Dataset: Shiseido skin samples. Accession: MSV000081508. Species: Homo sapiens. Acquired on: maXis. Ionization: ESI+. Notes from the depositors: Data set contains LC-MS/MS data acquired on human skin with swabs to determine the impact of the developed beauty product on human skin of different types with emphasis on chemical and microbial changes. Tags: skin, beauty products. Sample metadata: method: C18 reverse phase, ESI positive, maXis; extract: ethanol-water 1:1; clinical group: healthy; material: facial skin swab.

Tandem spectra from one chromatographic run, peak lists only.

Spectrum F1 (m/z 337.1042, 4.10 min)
262.869 (100), 313.030 (94), 249.139 (83), 259.151 (81), 300.097 (77), 335.241 (77), 300.941 (70), 298.108 (63), 196.964 (61), 335.216 (61), 247.147 (50), 335.271 (46), 245.142 (40), 335.165 (24)

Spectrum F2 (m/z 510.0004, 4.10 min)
89.060 (100), 507.503 (78), 498.489 (56), 177.112 (50), 133.086 (49), 507.993 (49), 221.141 (32), 477.246 (28), 207.137 (28), 353.189 (27), 240.109 (26), 101.061 (25), 454.931 (24), 97.066 (23), 107.074 (22), 434.193 (21), 477.799 (20), 266.168 (20), 377.938 (20), 441.984 (19), 143.139 (19), 326.142 (19), 508.499 (18), 90.066 (18), 245.134 (18), 128.079 (18), 251.080 (18), 435.502 (18), 195.101 (17), 80.053 (17), 499.022 (17), 508.312 (17), 422.145 (17), 134.086 (17), 387.895 (17), 369.077 (16)

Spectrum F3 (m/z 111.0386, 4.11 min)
97.029 (100), 79.018 (90), 87.005 (79), 88.021 (73), 109.037 (73), 99.008 (66), 88.118 (13)

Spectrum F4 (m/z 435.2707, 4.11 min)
435.272 (100), 433.258 (31), 368.894 (8), 223.095 (8), 133.085 (8), 117.092 (7), 151.073 (7), 433.223 (7), 191.141 (7), 279.114 (7), 207.055 (7), 377.237 (6), 343.891 (6), 286.149 (6), 365.173 (6), 182.995 (6), 259.172 (5), 165.089 (5), 292.900 (5), 110.059 (5), 396.221 (5), 401.238 (5), 383.207 (5), 267.005 (5), 377.871 (5), 269.913 (5), 261.183 (5), 167.111 (5), 155.083 (5), 386.884 (4), 433.695 (4), 400.128 (4), 433.177 (4), 335.181 (4), 337.175 (4), 417.154 (4)

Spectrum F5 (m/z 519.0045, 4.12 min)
507.491 (100), 498.490 (96), 133.085 (87), 510.023 (76), 508.005 (69), 177.120 (49), 167.078 (40), 516.311 (38), 507.146 (38), 187.082 (37), 207.058 (37), 145.100 (36), 321.923 (36), 327.212 (36), 374.035 (36), 340.668 (35), 505.943 (35), 462.116 (31), 507.578 (31), 516.365 (31), 174.030 (31), 190.954 (31), 217.089 (31), 500.799 (30), 124.078 (28), 331.116 (28), 434.232 (28), 517.364 (28), 147.078 (27), 199.091 (27), 257.057 (27), 265.086 (27), 377.131 (27), 205.036 (27), 89.061 (26), 175.095 (26)

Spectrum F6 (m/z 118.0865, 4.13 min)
118.087 (100), 99.990 (12)

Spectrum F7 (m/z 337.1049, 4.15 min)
337.105 (100), 335.219 (90), 123.121 (15), 118.066 (12), 331.404 (11), 289.053 (11), 143.076 (10), 175.029 (9), 310.936 (9), 263.175 (9), 229.211 (8), 271.048 (8), 318.217 (8), 265.101 (7), 301.223 (6), 312.926 (6), 331.757 (4), 272.080 (2), 279.295 (2)

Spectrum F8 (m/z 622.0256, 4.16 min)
622.032 (100), 558.187 (22), 542.420 (14), 620.386 (14), 462.682 (12), 540.011 (12), 608.439 (12), 431.127 (12), 525.500 (12), 221.143 (11), 279.157 (11), 457.992 (11), 272.144 (11), 243.076 (11), 395.999 (11), 485.799 (10), 292.925 (10), 619.199 (10), 266.103 (10), 489.353 (10), 369.188 (10), 329.957 (9), 209.115 (9), 233.067 (9), 373.957 (9), 549.252 (9), 387.218 (9), 309.173 (9), 402.120 (9), 407.860 (9), 283.094 (8), 480.248 (8), 370.843 (8), 438.993 (8), 422.806 (8), 458.816 (8)

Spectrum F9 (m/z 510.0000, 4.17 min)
507.502 (100), 498.495 (40), 395.486 (25), 507.303 (24), 508.311 (22), 167.076 (22), 256.785 (21), 499.492 (21), 163.038 (20), 251.073 (20), 199.062 (20), 335.180 (20), 277.101 (19), 173.068 (19), 481.521 (19), 134.992 (19), 263.070 (18), 99.041 (18), 387.200 (17), 185.020 (17), 403.238 (17), 229.934 (16), 459.671 (16), 468.144 (16), 435.259 (16), 260.927 (15), 281.078 (15), 507.786 (15), 499.004 (15), 508.007 (14), 359.210 (14), 481.312 (14), 405.769 (13), 462.004 (13), 352.190 (13), 239.134 (13)

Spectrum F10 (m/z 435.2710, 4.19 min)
435.272 (100), 433.248 (22), 417.263 (13), 433.287 (12), 405.176 (10), 103.078 (10), 158.127 (9), 235.157 (8), 251.081 (7), 398.227 (7), 379.215 (7), 261.057 (7), 334.208 (6), 291.186 (6), 360.354 (6), 372.889 (6), 301.147 (6), 373.173 (6), 337.161 (5), 419.239 (5), 222.022 (5), 251.123 (5), 334.919 (5), 395.013 (5), 373.051 (5), 296.839 (4), 192.108 (4), 398.853 (4), 377.224 (4), 378.205 (4), 277.003 (4), 386.247 (3), 418.263 (3), 127.077 (3), 418.152 (3), 433.380 (2)

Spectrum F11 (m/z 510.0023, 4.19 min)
507.496 (100), 272.147 (81), 166.087 (70), 498.991 (68), 507.278 (62), 388.926 (61), 507.998 (60), 431.234 (58), 148.107 (55), 339.977 (54), 480.500 (53), 335.175 (52), 489.250 (50), 498.492 (50), 393.204 (50), 146.092 (49), 204.073 (49), 129.083 (48), 195.108 (48), 251.158 (47), 414.791 (45), 332.847 (44), 123.040 (42), 235.159 (41), 229.927 (39), 481.250 (39), 321.125 (39), 447.207 (39), 397.176 (38), 461.175 (37), 459.312 (37), 259.158 (36), 388.800 (36), 449.258 (36), 192.077 (35), 251.087 (35)

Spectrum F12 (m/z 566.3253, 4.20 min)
566.323 (100), 564.359 (22), 263.195 (16), 177.112 (15), 563.363 (15), 563.840 (15), 147.100 (15), 375.109 (13), 420.249 (13), 89.060 (12), 168.058 (12), 563.320 (12), 151.072 (12), 161.124 (12), 347.175 (11), 541.271 (11), 205.085 (11), 103.074 (11), 399.120 (11), 398.245 (11), 307.153 (11), 506.282 (10), 133.080 (10), 306.157 (10), 489.232 (10), 118.087 (10), 199.127 (10), 381.690 (10), 234.072 (9), 257.189 (9), 477.282 (9), 145.088 (9), 305.178 (9), 315.193 (9), 131.068 (9), 163.069 (9)

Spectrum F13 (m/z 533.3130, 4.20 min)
533.305 (100), 103.075 (86), 531.298 (40), 519.502 (34), 400.091 (34), 473.277 (32), 177.118 (31), 187.116 (31), 249.116 (30), 129.072 (28), 335.173 (28), 203.075 (27), 434.828 (27), 481.674 (27), 477.276 (25), 191.105 (25), 490.498 (24), 184.065 (23), 183.137 (23), 347.184 (23), 94.043 (22), 166.095 (22), 502.974 (22), 509.999 (21), 143.105 (21), 87.042 (20), 499.331 (20), 377.226 (20), 456.325 (19), 303.108 (18), 507.484 (18), 431.173 (18), 209.119 (17), 474.962 (17), 492.259 (17), 437.256 (17)

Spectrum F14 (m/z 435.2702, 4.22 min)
435.269 (100), 433.259 (31), 418.272 (18), 418.725 (13), 175.078 (11), 196.113 (11), 367.036 (11), 133.082 (11), 129.089 (9), 339.044 (9), 103.072 (9), 377.235 (9), 283.179 (9), 291.194 (8), 233.106 (8), 291.110 (8), 331.092 (8), 211.165 (8), 252.127 (8), 427.840 (7), 419.176 (7), 187.112 (7), 253.127 (7), 308.907 (7), 324.919 (7), 184.076 (7), 417.871 (6), 321.160 (6), 417.258 (6), 237.027 (6), 232.138 (6), 352.036 (6), 359.183 (6), 416.235 (5), 339.190 (5), 387.836 (5)

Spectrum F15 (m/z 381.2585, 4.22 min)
87.046 (100), 361.178 (89), 243.132 (75), 244.907 (72), 175.114 (71), 317.204 (65), 255.990 (61), 362.229 (57), 379.211 (57), 330.391 (56), 197.082 (55), 270.874 (55), 350.910 (50), 195.067 (49), 284.867 (49), 252.158 (48), 265.756 (47), 341.235 (46), 223.084 (38), 299.183 (38), 175.004 (36), 379.268 (35), 245.161 (26), 151.105 (19), 253.064 (18)

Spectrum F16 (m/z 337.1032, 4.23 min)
337.103 (100), 335.223 (41), 177.080 (25), 207.134 (22), 99.098 (19), 208.099 (18), 260.916 (18), 328.156 (17), 149.156 (17), 319.190 (16), 292.900 (16), 335.183 (15), 266.852 (14), 179.115 (14), 330.651 (13), 273.185 (13), 163.038 (12), 253.072 (12), 318.180 (11), 262.078 (11), 236.864 (10), 117.093 (9), 207.073 (8), 274.907 (8)

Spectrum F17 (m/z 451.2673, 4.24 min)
451.264 (100), 449.250 (63), 133.086 (28), 117.089 (19), 449.014 (17), 369.877 (16), 429.143 (15), 104.082 (15), 147.106 (15), 315.223 (15), 104.129 (14), 146.094 (14), 191.128 (14), 368.869 (14), 293.204 (14), 337.030 (13), 357.027 (13), 177.111 (13), 89.056 (13), 177.130 (13), 233.071 (12), 333.161 (12), 181.085 (12), 267.186 (11), 307.165 (11), 435.320 (11), 207.994 (11), 252.199 (11), 420.233 (11), 357.860 (11), 265.102 (11), 448.867 (10), 158.059 (10), 319.175 (10), 222.901 (10), 417.216 (10)

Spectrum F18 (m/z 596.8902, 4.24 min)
133.086 (100), 595.354 (79), 303.068 (58), 309.181 (50), 493.262 (50), 103.074 (49), 381.191 (47), 538.092 (47), 297.040 (46), 147.100 (46), 387.163 (44), 104.079 (40), 184.118 (40), 205.145 (40), 342.064 (39), 177.089 (38), 292.194 (36), 317.250 (36), 219.138 (35), 265.167 (34), 519.190 (33), 107.072 (33), 117.080 (33), 296.146 (33), 357.155 (31), 191.129 (30), 284.159 (30), 379.119 (30), 362.784 (30), 119.052 (30), 405.958 (30), 304.211 (29), 322.116 (28), 161.120 (28), 83.047 (28), 320.830 (28)

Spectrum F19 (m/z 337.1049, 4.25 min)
337.103 (100), 312.661 (29), 281.122 (24), 335.218 (18), 297.055 (16), 119.082 (16), 311.905 (15), 123.116 (15), 124.117 (12), 145.023 (12), 266.864 (12), 132.989 (11), 209.115 (10), 299.899 (10), 249.114 (2)

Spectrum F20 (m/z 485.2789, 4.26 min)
485.274 (100), 103.076 (78), 483.260 (54), 482.890 (35), 147.100 (27), 482.819 (21), 251.137 (20), 211.126 (18), 225.181 (17), 241.088 (17), 428.393 (17), 255.083 (17), 465.808 (17), 268.156 (16), 482.267 (16), 227.019 (16), 368.889 (16), 245.075 (16), 373.012 (16), 377.203 (16), 102.067 (15), 234.119 (15), 483.166 (15), 99.042 (15), 243.171 (15), 458.843 (14), 89.058 (13), 117.090 (13), 370.072 (13), 224.140 (13), 425.894 (13), 103.101 (13), 312.147 (13), 352.178 (13), 275.163 (12), 255.158 (12)

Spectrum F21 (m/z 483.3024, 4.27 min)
103.076 (100), 147.103 (35), 481.234 (34), 195.109 (21), 446.856 (20), 287.116 (19), 425.905 (18), 217.141 (17), 296.868 (17), 338.223 (17), 379.347 (16), 449.206 (16), 334.202 (16), 89.067 (15), 385.239 (14), 167.142 (14), 477.167 (14), 237.158 (14), 133.083 (14), 355.243 (14), 239.147 (13), 85.070 (13), 331.164 (13), 376.392 (13), 366.185 (13), 180.105 (13), 337.225 (12), 137.062 (12), 202.120 (12), 465.235 (12), 269.082 (12), 451.249 (12), 403.228 (12), 356.823 (12), 195.063 (11), 247.162 (11)

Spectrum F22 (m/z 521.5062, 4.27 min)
507.501 (100), 519.333 (55), 498.490 (51), 480.498 (22), 499.503 (18), 339.941 (18), 501.858 (17), 433.497 (16), 155.106 (15), 372.132 (15), 181.045 (15), 125.091 (15), 411.453 (15), 329.114 (15), 229.925 (14), 511.011 (14), 501.607 (13), 388.370 (13), 183.105 (13), 302.925 (13), 401.213 (13), 149.024 (12), 253.038 (12), 501.291 (12), 508.479 (12), 289.135 (12), 428.340 (12), 510.501 (12), 337.178 (11), 499.216 (11), 448.813 (11), 507.991 (10), 463.237 (10), 501.341 (10), 221.059 (10), 285.107 (10)

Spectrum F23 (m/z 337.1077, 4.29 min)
337.105 (100), 303.989 (16), 300.859 (16), 257.000 (15), 335.227 (12), 306.904 (11), 219.136 (11), 334.668 (10), 251.166 (9), 267.072 (9), 215.081 (8), 331.220 (8), 313.131 (7), 334.133 (6), 265.194 (5), 131.083 (4), 266.953 (4), 316.154 (4)

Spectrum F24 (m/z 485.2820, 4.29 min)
485.283 (100), 147.101 (39), 483.255 (32), 148.108 (26), 103.077 (22), 483.287 (22), 469.185 (19), 87.043 (18), 117.092 (18), 381.127 (18), 207.056 (17), 391.235 (15), 298.892 (15), 405.311 (15), 261.141 (14), 448.849 (14), 392.053 (14), 466.862 (13), 467.038 (13), 269.046 (12), 342.161 (12), 483.161 (12), 462.563 (12), 130.047 (12), 213.106 (12), 248.157 (12), 265.141 (11), 311.131 (11), 182.064 (11), 391.203 (11), 177.112 (11), 257.161 (11), 471.264 (11), 466.970 (10), 465.180 (10), 251.125 (10)

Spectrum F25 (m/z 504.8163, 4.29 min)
504.819 (100), 147.108 (77), 103.078 (52), 322.383 (46), 191.125 (41), 81.072 (39), 183.158 (38), 177.111 (37), 444.837 (35), 276.160 (32), 488.059 (32), 502.833 (32), 497.820 (32), 503.308 (30), 199.150 (29), 328.116 (29), 332.380 (29), 249.147 (29), 456.839 (28), 363.198 (28), 295.186 (27), 329.882 (27), 375.215 (27), 408.209 (27), 445.254 (27), 178.075 (26), 503.272 (26), 283.150 (26), 297.026 (25), 177.060 (25), 319.031 (25), 283.175 (24), 117.088 (24), 483.830 (24)

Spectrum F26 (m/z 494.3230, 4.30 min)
103.076 (100), 147.103 (72), 133.082 (52), 491.257 (51), 177.107 (42), 191.138 (36), 158.092 (30), 123.050 (29), 341.234 (28), 266.154 (27), 427.944 (27), 297.218 (27), 117.092 (27), 443.305 (27), 491.742 (27), 283.123 (26), 271.019 (26), 265.162 (25), 407.868 (25), 207.141 (24), 232.935 (24), 302.209 (24), 374.858 (24), 366.873 (24), 398.861 (24), 467.841 (24), 424.114 (23), 225.925 (23), 309.192 (23), 222.147 (21), 453.146 (21), 89.058 (21), 402.844 (21), 223.096 (20), 295.190 (20), 321.239 (20)

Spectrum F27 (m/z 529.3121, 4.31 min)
529.315 (100), 526.312 (25), 519.501 (21), 507.506 (21), 152.056 (20), 404.790 (19), 181.084 (19), 434.247 (18), 397.917 (18), 357.928 (18), 95.047 (17), 163.015 (17), 103.075 (16), 166.092 (16), 348.188 (15), 153.135 (15), 217.122 (15), 290.698 (15), 365.125 (15), 173.137 (14), 177.042 (14), 183.100 (14), 307.665 (14), 199.032 (14), 307.155 (14), 202.125 (13), 141.087 (13), 509.998 (13), 198.061 (13), 373.691 (13), 394.211 (12), 265.081 (12), 272.157 (12), 341.195 (12), 210.053 (11), 510.992 (11)

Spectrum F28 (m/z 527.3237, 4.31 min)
103.074 (100), 446.862 (49), 180.102 (46), 145.099 (31), 199.101 (29), 189.098 (29), 118.000 (29), 147.098 (28), 179.064 (28), 395.482 (27), 329.201 (26), 301.088 (26), 133.088 (25), 261.041 (25), 385.114 (25), 280.120 (25), 475.289 (25), 89.060 (24), 373.263 (24), 527.327 (24), 175.119 (24), 425.911 (24), 471.217 (23), 351.391 (23), 505.295 (21), 487.162 (21), 490.287 (21), 467.392 (21), 371.218 (21), 448.256 (21), 283.158 (20), 448.477 (20), 410.124 (20), 331.082 (19), 490.470 (19)

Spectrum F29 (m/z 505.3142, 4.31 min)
505.317 (100), 267.841 (48), 131.067 (45), 127.082 (43), 393.284 (41), 246.141 (37), 221.141 (37), 320.963 (36), 165.096 (36), 268.198 (36), 117.095 (36), 352.259 (36), 408.354 (36), 207.105 (35), 405.670 (34), 457.985 (34), 499.472 (34), 498.487 (34), 97.099 (32), 498.514 (32), 377.119 (31), 405.240 (31), 389.222 (31), 177.124 (30), 235.093 (30), 245.067 (30), 324.224 (30), 87.041 (30), 419.234 (29), 224.125 (28), 442.890 (27), 308.899 (27), 317.131 (27), 402.285 (27), 251.087 (26), 133.084 (26)

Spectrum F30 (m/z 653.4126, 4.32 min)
653.405 (100), 518.795 (18), 244.902 (13), 499.387 (13), 368.877 (13), 251.083 (12), 301.074 (12), 205.119 (12), 449.258 (12), 489.729 (12), 365.185 (12), 504.223 (12), 103.076 (11), 305.089 (11), 192.036 (11), 355.090 (11), 236.097 (11), 636.369 (11), 221.141 (10), 325.136 (10), 547.299 (10), 285.123 (10), 586.866 (10), 609.354 (10), 336.112 (9), 474.772 (9), 350.934 (9), 347.130 (9), 367.204 (9), 272.072 (9), 427.215 (9), 147.045 (9), 209.138 (9), 586.503 (9), 590.252 (9), 501.303 (9)

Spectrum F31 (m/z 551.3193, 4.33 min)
551.322 (100), 103.074 (21), 549.302 (14), 549.340 (9), 548.847 (8), 133.085 (8), 281.902 (7), 147.099 (7), 453.680 (6), 203.066 (5), 91.074 (5), 136.082 (5), 95.099 (5), 139.049 (5), 473.141 (5), 124.079 (5), 527.003 (4), 513.244 (4), 281.161 (4), 393.236 (4), 518.651 (4), 274.181 (4), 387.754 (4), 530.953 (4), 403.248 (4), 346.195 (4), 375.224 (4), 192.111 (4), 449.227 (3), 117.092 (3), 338.889 (3), 408.978 (3), 359.194 (3), 359.863 (3), 530.439 (3), 221.068 (3)

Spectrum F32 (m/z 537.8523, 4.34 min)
103.074 (100), 147.100 (37), 535.319 (32), 133.087 (24), 89.058 (24), 536.310 (23), 177.130 (20), 117.093 (19), 176.124 (18), 269.068 (18), 87.045 (18), 477.282 (17), 271.082 (17), 195.097 (16), 391.943 (16), 363.877 (15), 213.135 (15), 162.088 (15), 161.116 (14), 324.346 (14), 263.036 (13), 363.403 (13), 526.998 (13), 124.083 (13), 233.160 (13), 535.120 (13), 251.172 (12), 221.133 (12), 471.306 (12), 510.316 (12), 191.127 (12), 505.317 (12), 131.111 (11), 277.021 (11), 285.110 (11), 238.126 (11)

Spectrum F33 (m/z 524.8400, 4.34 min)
103.073 (100), 522.355 (53), 117.093 (41), 413.362 (41), 203.924 (38), 102.069 (37), 267.125 (34), 177.110 (33), 392.203 (33), 326.163 (32), 451.244 (30), 168.105 (30), 459.270 (30), 316.170 (29), 294.203 (29), 509.028 (29), 250.007 (27), 369.132 (26), 378.229 (26), 519.448 (26), 507.494 (26), 393.217 (25), 347.201 (25), 507.188 (25), 230.036 (24), 191.132 (24), 288.174 (24), 382.268 (24), 233.136 (23), 344.822 (23), 439.213 (23), 455.267 (23), 505.302 (23), 245.070 (22), 257.130 (22), 462.254 (22)

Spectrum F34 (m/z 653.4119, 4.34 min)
188.100 (100), 651.401 (88), 191.067 (84), 481.148 (81), 497.724 (78), 351.170 (75), 234.134 (72), 324.813 (69), 532.316 (69), 289.179 (66), 651.155 (64), 243.117 (62), 651.260 (62), 650.630 (61), 539.402 (58), 133.081 (56), 221.137 (56), 651.355 (56), 108.045 (53), 633.406 (51), 375.132 (49), 651.297 (46), 215.178 (45), 364.162 (45), 339.121 (44), 611.219 (44), 623.151 (44), 385.137 (43), 134.093 (43), 233.082 (43), 365.035 (43), 442.922 (39), 346.858 (38), 563.324 (38), 281.077 (36), 407.210 (36)

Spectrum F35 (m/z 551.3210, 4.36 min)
551.324 (100), 103.075 (24), 147.102 (20), 133.085 (17), 177.115 (17), 548.312 (16), 549.307 (12), 444.119 (10), 548.798 (10), 278.180 (10), 474.910 (10), 277.143 (10), 418.868 (9), 218.094 (9), 381.211 (9), 379.211 (9), 191.105 (9), 392.282 (9), 344.329 (9), 161.118 (8), 351.206 (8), 449.299 (8), 187.144 (8), 283.176 (8), 491.254 (8), 221.064 (7), 548.842 (7), 175.093 (7), 117.084 (7), 362.216 (7), 309.161 (7), 301.154 (7), 454.292 (7), 197.128 (7), 265.174 (7), 298.203 (6)

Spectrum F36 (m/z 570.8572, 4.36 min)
103.076 (100), 147.099 (42), 117.090 (35), 161.121 (32), 433.241 (30), 327.206 (27), 514.175 (26), 475.953 (25), 546.869 (25), 131.107 (24), 509.306 (23), 166.100 (22), 133.082 (22), 459.277 (22), 209.140 (21), 372.225 (21), 515.305 (21), 311.867 (21), 460.783 (20), 335.123 (20), 428.842 (20), 233.081 (20), 263.141 (20), 406.852 (20), 521.284 (20), 568.345 (20), 223.929 (19), 145.106 (19), 241.080 (19), 333.195 (18), 124.080 (18), 457.758 (18), 568.399 (18), 207.121 (18), 365.208 (17), 350.957 (17)

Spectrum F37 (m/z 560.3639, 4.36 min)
117.092 (100), 147.102 (86), 103.075 (71), 133.087 (66), 487.926 (52), 167.071 (45), 177.120 (45), 331.117 (43), 557.292 (41), 234.141 (38), 177.108 (37), 530.856 (37), 293.145 (37), 459.677 (36), 220.138 (35), 485.305 (35), 268.128 (33), 452.108 (32), 283.164 (32), 421.232 (32), 178.136 (31), 505.768 (31), 173.109 (29), 264.200 (29), 133.973 (29), 479.112 (28), 560.368 (28), 347.237 (28), 183.061 (27), 397.240 (27), 283.247 (27), 263.144 (26), 391.171 (26), 262.158 (25), 437.085 (25), 340.893 (25)

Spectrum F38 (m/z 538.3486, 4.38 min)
535.319 (100), 536.330 (94), 151.085 (46), 526.999 (40), 373.109 (37), 227.073 (36), 140.093 (35), 400.148 (35), 233.081 (34), 517.205 (33), 170.112 (33), 85.064 (32), 178.128 (32), 261.107 (32), 307.177 (31), 297.178 (29), 390.479 (28), 285.106 (27), 451.488 (27), 191.128 (26), 308.153 (26), 482.997 (26), 460.983 (25), 249.109 (25), 420.214 (25), 505.268 (25), 267.182 (25), 499.666 (25), 520.496 (25), 538.341 (25), 441.752 (24), 448.842 (24), 179.053 (24), 477.287 (24), 485.326 (23), 285.167 (23)

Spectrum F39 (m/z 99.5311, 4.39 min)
97.028 (100), 79.018 (25), 88.870 (8), 88.025 (7)

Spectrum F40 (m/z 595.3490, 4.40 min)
595.352 (100), 103.075 (50), 592.861 (41), 593.371 (23), 147.103 (21), 133.089 (21), 592.337 (20), 117.094 (15), 425.986 (14), 283.168 (14), 268.161 (14), 209.086 (13), 305.671 (13), 104.076 (13), 225.107 (13), 553.900 (12), 339.265 (12), 593.465 (12), 118.086 (12), 177.113 (11), 249.109 (11), 423.304 (11), 181.072 (11), 363.000 (11), 123.043 (11), 379.187 (11), 220.127 (11), 488.810 (10), 320.105 (10), 175.091 (10), 99.079 (10), 158.114 (10), 167.068 (10), 306.095 (10), 121.100 (10), 288.161 (9)
